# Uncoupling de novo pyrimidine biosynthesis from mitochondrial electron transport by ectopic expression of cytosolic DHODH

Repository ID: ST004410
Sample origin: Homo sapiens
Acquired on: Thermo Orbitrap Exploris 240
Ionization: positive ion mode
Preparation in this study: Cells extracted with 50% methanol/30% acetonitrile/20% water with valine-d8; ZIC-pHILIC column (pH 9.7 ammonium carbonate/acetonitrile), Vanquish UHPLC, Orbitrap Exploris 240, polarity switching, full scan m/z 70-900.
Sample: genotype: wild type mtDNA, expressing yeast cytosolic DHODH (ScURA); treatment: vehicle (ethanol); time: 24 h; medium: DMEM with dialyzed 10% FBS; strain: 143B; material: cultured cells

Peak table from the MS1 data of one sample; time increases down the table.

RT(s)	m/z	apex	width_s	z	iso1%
150	91.055	8.3e4	29	-	-
150	272.295	7.8e4	9	-	-
150	293.243	7.8e4	8	-	-
150	197.129	7.5e4	7	-	-
150	159.113	7.1e4	7	-	-
150	290.269	6.8e4	7	-	-
150	195.113	6.6e4	7	-	-
151	209.102	1.1e6	4	-	-
151	203.139	1.1e6	3	-	-
151	219.134	1.0e6	4	-	-
151	148.043	9.7e5	3	-	-
151	223.118	9.4e5	4	-	-
151	198.149	9.3e5	4	-	-
151	260.160	8.7e5	4	-	-
151	402.358	8.6e5	29	1	26
151	204.123	8.5e5	5	-	-
151	387.065	8.0e5	3	-	-
151	184.133	6.8e5	4	-	-
151	188.092	5.8e5	4	-	-
151	326.208	5.6e5	4	-	-
151	210.079	5.4e5	3	-	-
151	223.108	4.8e5	3	-	-
151	214.107	4.7e5	3	-	-
151	294.145	4.6e5	3	-	-
151	116.107	4.6e5	4	-	-
151	216.159	4.4e5	4	-	-
151	198.112	4.2e5	4	-	-
151	204.087	3.9e5	3	-	-
151	166.086	3.8e5	5	-	-
151	314.181	3.8e5	4	-	-
151	172.097	3.7e5	6	-	-
151	430.389	3.6e5	7	-	-
151	202.144	3.6e5	3	-	-
151	250.129	3.6e5	3	-	-
151	194.139	3.6e5	3	-	-
151	228.123	3.5e5	4	-	-
151	295.165	3.5e5	4	-	-
151	97.040	3.4e5	4	-	-
151	299.094	3.3e5	3	-	-
151	147.076	3.2e5	3	-	-
151	194.081	3.1e5	4	-	-
151	140.071	3.1e5	6	-	-
151	369.213	2.9e5	3	-	-
151	280.129	2.7e5	4	-	-
151	161.092	2.7e5	4	-	-
151	428.374	2.6e5	6	-	-
151	509.185	2.6e5	4	-	-
151	343.198	2.6e5	4	-	-
151	383.229	2.5e5	3	-	-
151	218.139	2.5e5	3	-	-
151	247.111	2.4e5	3	-	-
151	186.112	2.4e5	4	-	-
151	277.118	2.4e5	3	-	-
151	132.102	2.3e5	4	-	-
151	284.197	2.3e5	27	-	-
151	357.213	2.3e5	3	-	-
151	253.118	2.2e5	3	-	-
151	152.071	2.2e5	6	-	-
151	190.053	2.2e5	4	-	-
151	144.066	2.2e5	3	-	-
151	89.071	2.2e5	4	-	-
151	180.102	2.2e5	4	-	-
151	219.076	2.1e5	3	-	-
151	311.185	2.0e5	4	-	-
151	212.092	2.0e5	6	-	-
151	183.102	2.0e5	5	-	-
151	334.295	1.9e5	5	-	-
151	244.154	1.9e5	4	-	-
151	232.118	1.9e5	4	-	-
151	209.154	1.8e5	4	-	-
151	342.203	1.8e5	5	-	-
151	235.118	1.8e5	3	-	-
151	414.333	1.8e5	4	-	-
151	116.071	1.7e5	8	-	-
151	212.128	1.7e5	4	-	-
151	196.097	1.7e5	5	-	-
151	186.076	1.7e5	5	-	-
151	152.107	1.6e5	5	-	-
151	142.086	1.6e5	4	-	-
151	216.123	1.6e5	4	-	-
151	153.091	1.6e5	5	-	-
151	154.086	1.6e5	4	-	-
151	148.097	1.5e5	5	-	-
151	316.285	1.5e5	5	-	-
151	127.087	1.5e5	5	-	-
151	182.081	1.5e5	5	-	-
151	179.070	1.5e5	4	-	-
151	274.274	1.4e5	8	-	-
151	200.128	1.4e5	4	-	-
151	243.134	1.4e5	3	-	-
151	373.208	1.4e5	4	-	-
151	126.091	1.4e5	4	-	-
151	225.123	1.4e5	5	-	-
151	158.081	1.3e5	7	-	-
151	392.218	1.3e5	4	-	-
151	180.065	1.3e5	3	-	-
151	240.123	1.3e5	4	-	-
151	128.071	1.3e5	6	-	-
151	160.097	1.2e5	4	-	-
151	199.097	1.2e5	5	-	-
